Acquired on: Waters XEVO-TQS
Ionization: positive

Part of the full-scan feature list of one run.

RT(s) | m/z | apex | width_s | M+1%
288 | 178.934 | 2.6e7 | 54 | -
288 | 179.190 | 2.6e7 | 35 | -
288 | 238.665 | 2.6e7 | 28 | -
288 | 162.033 | 2.5e7 | 32 | -
288 | 161.841 | 2.4e7 | 25 | -
288 | 239.305 | 2.4e7 | 25 | -
288 | 161.969 | 2.4e7 | 25 | -
288 | 240.906 | 2.3e7 | 22 | -
288 | 161.777 | 2.2e7 | 32 | -
288 | 217.091 | 2.2e7 | 51 | -
288 | 179.318 | 2.1e7 | 22 | -
288 | 178.742 | 2.1e7 | 47 | -
288 | 161.713 | 2.1e7 | 35 | -
288 | 179.254 | 2.0e7 | 32 | -
288 | 216.963 | 2.0e7 | 47 | -
288 | 183.288 | 2.0e7 | 240 | -
288 | 241.034 | 2.0e7 | 28 | -
288 | 240.970 | 2.0e7 | 25 | -
288 | 162.225 | 2.0e7 | 28 | -
288 | 238.601 | 1.9e7 | 25 | -
288 | 240.842 | 1.9e7 | 22 | -
288 | 215.106 | 1.9e7 | 54 | -
288 | 161.649 | 1.9e7 | 28 | -
288 | 214.978 | 1.9e7 | 54 | -
288 | 178.614 | 1.9e7 | 35 | -
288 | 241.162 | 1.9e7 | 28 | -
288 | 240.714 | 1.8e7 | 25 | -
288 | 216.835 | 1.8e7 | 63 | -
288 | 162.289 | 1.8e7 | 28 | -
288 | 217.027 | 1.7e7 | 79 | -
288 | 161.584 | 1.7e7 | 28 | -
288 | 238.537 | 1.6e7 | 22 | -
288 | 59.146 | 1.6e7 | 180 | -
288 | 216.642 | 1.6e7 | 47 | -
288 | 241.290 | 1.5e7 | 32 | -
288 | 240.650 | 1.5e7 | 25 | -
288 | 233.031 | 1.5e7 | 28 | -
288 | 233.096 | 1.5e7 | 22 | -
288 | 214.658 | 1.5e7 | 76 | -
288 | 232.967 | 1.5e7 | 35 | -
288 | 242.954 | 1.4e7 | 41 | -
288 | 242.826 | 1.4e7 | 25 | -
288 | 232.839 | 1.4e7 | 54 | -
288 | 243.082 | 1.4e7 | 44 | -
288 | 232.711 | 1.3e7 | 25 | -
288 | 232.903 | 1.3e7 | 35 | -
288 | 161.520 | 1.3e7 | 32 | -
288 | 214.594 | 1.3e7 | 54 | -
288 | 218.883 | 1.3e7 | 70 | -
288 | 233.160 | 1.3e7 | 28 | -
288 | 242.762 | 1.3e7 | 28 | -
288 | 233.288 | 1.3e7 | 32 | -
288 | 243.211 | 1.3e7 | 28 | -
288 | 219.139 | 1.3e7 | 76 | -
288 | 243.147 | 1.3e7 | 22 | -
288 | 178.550 | 1.3e7 | 28 | -
288 | 240.586 | 1.3e7 | 25 | -
288 | 242.634 | 1.2e7 | 28 | -
288 | 232.775 | 1.2e7 | 35 | -
288 | 59.018 | 1.2e7 | 183 | -
288 | 242.698 | 1.2e7 | 25 | -
288 | 217.283 | 1.2e7 | 70 | -
288 | 183.352 | 1.1e7 | 234 | -
288 | 218.755 | 1.1e7 | 63 | -
288 | 218.819 | 1.1e7 | 66 | -
288 | 219.203 | 1.1e7 | 60 | -
288 | 214.530 | 1.0e7 | 44 | -
288 | 243.275 | 1.0e7 | 25 | -
288 | 241.354 | 9.9e6 | 28 | -
288 | 172.980 | 9.5e6 | 32 | -
288 | 232.647 | 9.4e6 | 25 | -
288 | 242.570 | 9.4e6 | 16 | -
288 | 216.514 | 9.0e6 | 35 | -
288 | 243.339 | 8.6e6 | 16 | -
288 | 241.866 | 8.4e6 | 28 | -
288 | 232.583 | 8.3e6 | 19 | -
288 | 157.167 | 8.3e6 | 41 | -
288 | 219.267 | 8.0e6 | 35 | -
288 | 240.522 | 7.9e6 | 19 | -
288 | 172.916 | 7.9e6 | 25 | -
288 | 173.044 | 7.7e6 | 19 | -
288 | 157.039 | 7.6e6 | 22 | -
291 | 238.985 | 3.2e7 | 32 | -
291 | 239.049 | 3.2e7 | 28 | -
291 | 179.062 | 2.7e7 | 38 | -
291 | 178.998 | 2.7e7 | 35 | -
291 | 162.097 | 2.7e7 | 25 | -
291 | 161.905 | 2.4e7 | 28 | -
291 | 162.161 | 2.2e7 | 32 | -
291 | 178.678 | 2.0e7 | 38 | -
291 | 214.914 | 1.9e7 | 51 | -
291 | 241.226 | 1.8e7 | 25 | -
291 | 241.098 | 1.8e7 | 28 | -
291 | 240.778 | 1.7e7 | 28 | -
291 | 216.771 | 1.6e7 | 79 | -
291 | 239.369 | 1.5e7 | 28 | -
291 | 216.707 | 1.5e7 | 89 | -
291 | 233.224 | 1.4e7 | 22 | -
291 | 242.890 | 1.3e7 | 35 | -
291 | 216.578 | 1.2e7 | 60 | -
291 | 215.298 | 1.1e7 | 57 | -
291 | 218.691 | 1.1e7 | 73 | -
291 | 218.947 | 1.1e7 | 79 | -
291 | 179.382 | 1.1e7 | 32 | -
291 | 218.627 | 9.0e6 | 38 | -
291 | 242.122 | 8.7e6 | 19 | -
291 | 162.353 | 8.1e6 | 32 | -
291 | 173.172 | 7.4e6 | 25 | -
294 | 242.058 | 7.4e6 | 22 | -
297 | 118.369 | 8.8e6 | 32 | -
301 | 117.857 | 1.2e7 | 57 | -
301 | 117.793 | 1.0e7 | 51 | -
301 | 117.729 | 8.2e6 | 38 | -
310 | 201.982 | 8.6e6 | 28 | -
310 | 154.606 | 7.5e6 | 35 | -
310 | 201.918 | 7.4e6 | 28 | -
313 | 123.747 | 1.5e7 | 32 | -
313 | 123.811 | 1.4e7 | 32 | -
313 | 123.875 | 1.3e7 | 35 | -
313 | 123.683 | 1.2e7 | 25 | -
313 | 119.714 | 8.3e6 | 44 | -
313 | 346.022 | 7.4e6 | 44 | -
316 | 124.067 | 1.7e7 | 32 | -
316 | 124.195 | 1.5e7 | 35 | -
316 | 124.003 | 1.3e7 | 38 | -
316 | 124.323 | 1.2e7 | 28 | -
316 | 140.905 | 8.8e6 | 22 | -
316 | 141.033 | 7.9e6 | 25 | -
320 | 123.939 | 1.5e7 | 32 | -
320 | 124.131 | 1.4e7 | 35 | -
320 | 124.259 | 1.3e7 | 32 | -
320 | 122.018 | 1.2e7 | 44 | -
320 | 141.225 | 7.9e6 | 22 | -
320 | 124.387 | 7.5e6 | 22 | -
323 | 278.869 | 7.8e6 | 79 | -
332 | 120.098 | 7.9e6 | 63 | -
342 | 179.126 | 1.1e7 | 127 | -
342 | 216.899 | 8.1e6 | 25 | -
342 | 214.850 | 8.0e6 | 22 | -
342 | 215.042 | 7.9e6 | 25 | -
342 | 161.905 | 7.7e6 | 38 | -
345 | 178.870 | 1.2e7 | 123 | -
345 | 179.062 | 1.1e7 | 111 | -
345 | 178.678 | 8.7e6 | 89 | -
354 | 179.254 | 1.2e7 | 70 | -
357 | 178.998 | 1.1e7 | 123 | -
361 | 179.190 | 1.1e7 | 108 | -
364 | 178.614 | 8.9e6 | 104 | -
367 | 178.742 | 1.1e7 | 120 | -
367 | 178.934 | 1.1e7 | 114 | -
367 | 178.806 | 9.5e6 | 123 | -
395 | 117.921 | 3.9e7 | 76 | -
395 | 118.305 | 3.7e7 | 73 | -
395 | 118.433 | 1.6e7 | 70 | -
395 | 117.601 | 1.2e7 | 70 | -
399 | 118.177 | 4.6e7 | 70 | -
399 | 118.241 | 4.5e7 | 73 | -
399 | 118.113 | 4.4e7 | 70 | -
399 | 118.049 | 4.3e7 | 73 | -
399 | 117.857 | 4.3e7 | 70 | -
399 | 117.985 | 4.3e7 | 76 | -
399 | 117.793 | 3.6e7 | 66 | -
399 | 117.729 | 3.2e7 | 73 | -
399 | 118.369 | 3.1e7 | 70 | -
402 | 117.665 | 2.5e7 | 70 | -
437 | 117.921 | 2.6e7 | 92 | -
440 | 118.241 | 2.5e7 | 95 | -
440 | 117.665 | 1.3e7 | 92 | -
456 | 118.113 | 3.1e7 | 92 | -
456 | 117.857 | 2.5e7 | 92 | -
459 | 118.369 | 1.8e7 | 95 | -
468 | 118.177 | 2.8e7 | 95 | -
481 | 117.793 | 2.2e7 | 95 | -
490 | 179.190 | 8.1e6 | 22 | -
494 | 178.806 | 7.6e6 | 95 | -
494 | 179.062 | 7.4e6 | 22 | -
494 | 179.126 | 7.4e6 | 22 | -
497 | 178.934 | 7.9e6 | 95 | -
506 | 118.305 | 2.4e7 | 95 | -
506 | 117.729 | 1.9e7 | 95 | -
506 | 117.601 | 8.8e6 | 98 | -
509 | 118.049 | 2.9e7 | 92 | -
509 | 117.985 | 2.7e7 | 95 | -
509 | 118.433 | 1.0e7 | 92 | -
522 | 128.933 | 1.4e7 | 9 | -
522 | 128.869 | 1.4e7 | 9 | -
522 | 104.988 | 1.2e7 | 13 | -
522 | 105.052 | 1.2e7 | 13 | -
522 | 129.125 | 1.2e7 | 9 | -
522 | 128.741 | 1.2e7 | 9 | -
522 | 104.924 | 1.2e7 | 13 | -
522 | 129.061 | 1.2e7 | 9 | -
522 | 128.805 | 1.2e7 | 9 | -
522 | 128.677 | 1.1e7 | 9 | -
522 | 105.180 | 1.1e7 | 13 | -
522 | 128.997 | 1.0e7 | 9 | -
522 | 105.116 | 9.5e6 | 13 | -
522 | 104.796 | 9.4e6 | 16 | -
522 | 129.189 | 8.8e6 | 9 | -
522 | 105.244 | 8.7e6 | 19 | -
522 | 128.613 | 8.6e6 | 9 | -
522 | 104.860 | 8.4e6 | 16 | -
522 | 369.004 | 7.8e6 | 9 | -
522 | 128.549 | 7.7e6 | 9 | -
522 | 368.620 | 7.6e6 | 16 | -
531 | 117.857 | 1.6e7 | 253 | -
531 | 118.369 | 1.3e7 | 120 | -
544 | 117.793 | 1.4e7 | 320 | -
547 | 118.113 | 1.9e7 | 244 | -
940 | 179.254 | 7.8e6 | 22 | -
962 | 142.250 | 7.5e6 | 60 | -
971 | 223.301 | 8.7e6 | 215 | -
971 | 224.709 | 7.8e6 | 209 | -
971 | 345.830 | 7.4e6 | 149 | -
974 | 225.221 | 7.6e6 | 193 | -
978 | 167.346 | 7.6e6 | 240 | -
981 | 222.532 | 7.6e6 | 158 | -
984 | 163.313 | 7.8e6 | 383 | -
984 | 345.766 | 7.5e6 | 161 | -
997 | 207.424 | 7.8e6 | 104 | -
1009 | 224.645 | 7.4e6 | 202 | -
1016 | 142.250 | 7.6e6 | 203 | -
1028 | 206.015 | 7.6e6 | 165 | -
1041 | 139.497 | 7.6e6 | 202 | -
1050 | 247.052 | 8.7e6 | 297 | -
1050 | 247.308 | 7.6e6 | 259 | -
1082 | 150.125 | 8.0e6 | 259 | -
1085 | 351.016 | 7.8e6 | 142 | -
1095 | 247.180 | 7.9e6 | 266 | -
1098 | 246.924 | 8.0e6 | 310 | -
1101 | 124.387 | 9.9e6 | 329 | -
1107 | 150.253 | 8.6e6 | 231 | -
1110 | 150.189 | 7.7e6 | 218 | -
1129 | 150.060 | 8.4e6 | 272 | -
1129 | 149.804 | 7.4e6 | 301 | -
1136 | 247.244 | 7.9e6 | 256 | -
1139 | 149.868 | 9.6e6 | 253 | -
1139 | 246.860 | 7.5e6 | 272 | -
1145 | 135.975 | 1.2e8 | 130 | -
1145 | 136.360 | 6.5e7 | 127 | -
1145 | 136.424 | 3.8e7 | 108 | -
1145 | 136.808 | 1.0e7 | 146 | -
1148 | 136.488 | 1.5e7 | 108 | -
1148 | 331.747 | 7.5e6 | 190 | -
1152 | 136.104 | 1.2e8 | 127 | -
1152 | 135.655 | 7.8e7 | 123 | -
1152 | 135.591 | 5.3e7 | 117 | -
1152 | 136.744 | 1.0e7 | 152 | -
1152 | 137.320 | 9.2e6 | 120 | -
1155 | 135.527 | 2.2e7 | 57 | -
1155 | 137.064 | 1.1e7 | 161 | -
1158 | 136.040 | 1.2e8 | 130 | -
1158 | 135.783 | 1.0e8 | 127 | -
1158 | 136.296 | 9.7e7 | 130 | -
1158 | 137.192 | 1.0e7 | 158 | -
1161 | 136.168 | 1.2e8 | 133 | -
1161 | 135.911 | 1.2e8 | 123 | -
1161 | 136.232 | 1.1e8 | 130 | -
1161 | 135.847 | 1.1e8 | 127 | -
1161 | 135.719 | 9.1e7 | 130 | -
1161 | 137.128 | 1.2e7 | 136 | -
1161 | 136.872 | 1.1e7 | 114 | -
1161 | 137.256 | 1.1e7 | 146 | -
1161 | 279.125 | 7.9e6 | 130 | -
1171 | 137.000 | 1.3e7 | 127 | -
1177 | 246.796 | 7.7e6 | 259 | -
1180 | 136.680 | 9.0e6 | 133 | -
1183 | 149.932 | 8.4e6 | 285 | -
1196 | 136.936 | 1.2e7 | 158 | -
1196 | 279.189 | 7.6e6 | 199 | -
1199 | 311.902 | 8.7e6 | 345 | -
1199 | 312.030 | 7.5e6 | 221 | -
1205 | 247.116 | 9.4e6 | 272 | -
1205 | 149.996 | 8.4e6 | 237 | -
1205 | 311.966 | 7.6e6 | 361 | -
1215 | 124.323 | 1.3e7 | 421 | -
1218 | 165.362 | 7.5e6 | 19 | -
1224 | 246.988 | 9.1e6 | 285 | -
1228 | 154.990 | 7.8e6 | 329 | -
1231 | 122.275 | 8.8e6 | 414 | -
1234 | 312.094 | 8.5e6 | 348 | -
1240 | 312.158 | 7.5e6 | 307 | -
1247 | 226.181 | 8.9e6 | 402 | -
1250 | 226.245 | 8.4e6 | 456 | -
1259 | 210.561 | 8.5e6 | 399 | -
1262 | 212.161 | 8.4e6 | 506 | -
1262 | 352.936 | 7.6e6 | 41 | -
1266 | 145.195 | 9.4e6 | 494 | -
1266 | 352.680 | 8.0e6 | 47 | -
1266 | 119.650 | 7.8e6 | 98 | -
1272 | 225.733 | 8.2e6 | 383 | -
1275 | 123.619 | 9.1e6 | 449 | -
1275 | 312.286 | 7.4e6 | 133 | -
1278 | 186.681 | 8.3e6 | 51 | -
1278 | 368.044 | 7.9e6 | 41 | -
1281 | 206.079 | 9.1e6 | 221 | -
1288 | 312.222 | 8.3e6 | 320 | -
1294 | 351.720 | 7.8e6 | 19 | -
1297 | 201.854 | 9.6e6 | 285 | -
1297 | 228.102 | 7.9e6 | 402 | -
1297 | 353.000 | 7.4e6 | 22 | -
1307 | 145.131 | 1.0e7 | 487 | -
1307 | 207.424 | 8.9e6 | 101 | -
1307 | 206.143 | 8.3e6 | 19 | -
1307 | 332.579 | 8.1e6 | 433 | -
1310 | 227.718 | 7.5e6 | 130 | -
1310 | 226.694 | 7.4e6 | 142 | -
1313 | 212.225 | 7.6e6 | 51 | -
1316 | 225.669 | 8.1e6 | 19 | -
1316 | 206.015 | 8.1e6 | 199 | -
1316 | 228.166 | 7.9e6 | 446 | -
1319 | 145.067 | 1.0e7 | 358 | -
1319 | 228.038 | 8.4e6 | 440 | -
1319 | 251.597 | 8.1e6 | 139 | -
1319 | 348.775 | 7.6e6 | 41 | -
1326 | 144.747 | 1.0e7 | 487 | -
1329 | 159.728 | 8.5e6 | 196 | -
1329 | 144.555 | 7.5e6 | 22 | -
1332 | 225.989 | 9.6e6 | 509 | -
1332 | 211.777 | 8.7e6 | 411 | -
1332 | 201.342 | 7.5e6 | 32 | -
1335 | 351.144 | 1.0e7 | 104 | -
1335 | 144.619 | 8.4e6 | 462 | -
1335 | 157.487 | 8.0e6 | 120 | -
1338 | 160.112 | 9.1e6 | 104 | -
1338 | 105.180 | 8.0e6 | 130 | -
1341 | 227.206 | 9.2e6 | 282 | -
1341 | 227.782 | 8.6e6 | 288 | -
1341 | 352.808 | 8.0e6 | 32 | -
1341 | 206.463 | 7.7e6 | 165 | -
1341 | 205.887 | 7.7e6 | 418 | -
1341 | 104.668 | 7.5e6 | 70 | -
1345 | 144.683 | 9.1e6 | 509 | -
1345 | 159.984 | 8.0e6 | 155 | -
1345 | 187.129 | 7.7e6 | 234 | -
1348 | 155.182 | 9.2e6 | 209 | -
1351 | 187.001 | 1.1e7 | 310 | -
1351 | 159.856 | 8.1e6 | 171 | -
1351 | 168.691 | 8.0e6 | 133 | -
1354 | 351.784 | 8.3e6 | 73 | -
1354 | 159.664 | 7.4e6 | 98 | -
1357 | 202.174 | 9.3e6 | 316 | -
1360 | 201.726 | 7.6e6 | 326 | -
1360 | 186.681 | 7.5e6 | 111 | -
1364 | 226.694 | 8.2e6 | 54 | -
1364 | 348.903 | 7.7e6 | 187 | -
1367 | 201.982 | 9.2e6 | 525 | -
1367 | 184.440 | 8.1e6 | 155 | -
1367 | 226.630 | 8.0e6 | 41 | -
1373 | 227.974 | 8.5e6 | 468 | -
1373 | 367.788 | 8.1e6 | 35 | -
1373 | 349.031 | 7.5e6 | 47 | -
1376 | 201.790 | 9.0e6 | 487 | -
1379 | 163.377 | 8.3e6 | 165 | -
1379 | 186.745 | 7.6e6 | 155 | -
1386 | 154.606 | 7.6e6 | 152 | -
1386 | 209.536 | 7.4e6 | 85 | -
1389 | 352.936 | 7.7e6 | 32 | -
1389 | 348.647 | 7.6e6 | 63 | -
1392 | 351.912 | 8.6e6 | 38 | -
1392 | 183.416 | 8.1e6 | 44 | -
1392 | 168.627 | 7.7e6 | 231 | -
1392 | 345.382 | 7.4e6 | 66 | -
1402 | 209.600 | 8.5e6 | 487 | -
1405 | 121.634 | 8.9e6 | 389 | -
1405 | 225.285 | 8.5e6 | 146 | -
1408 | 348.711 | 7.7e6 | 57 | -
1408 | 201.342 | 7.7e6 | 85 | -
1411 | 208.448 | 7.5e6 | 47 | -
1411 | 349.095 | 7.5e6 | 76 | -
1414 | 351.720 | 7.5e6 | 63 | -
1417 | 122.275 | 8.1e6 | 66 | -
1417 | 155.246 | 7.7e6 | 38 | -
1424 | 207.424 | 7.6e6 | 79 | -
1430 | 351.848 | 8.3e6 | 139 | -
1430 | 206.463 | 7.5e6 | 60 | -
1452 | 227.974 | 7.4e6 | 28 | -
1474 | 228.166 | 7.4e6 | 66 | -
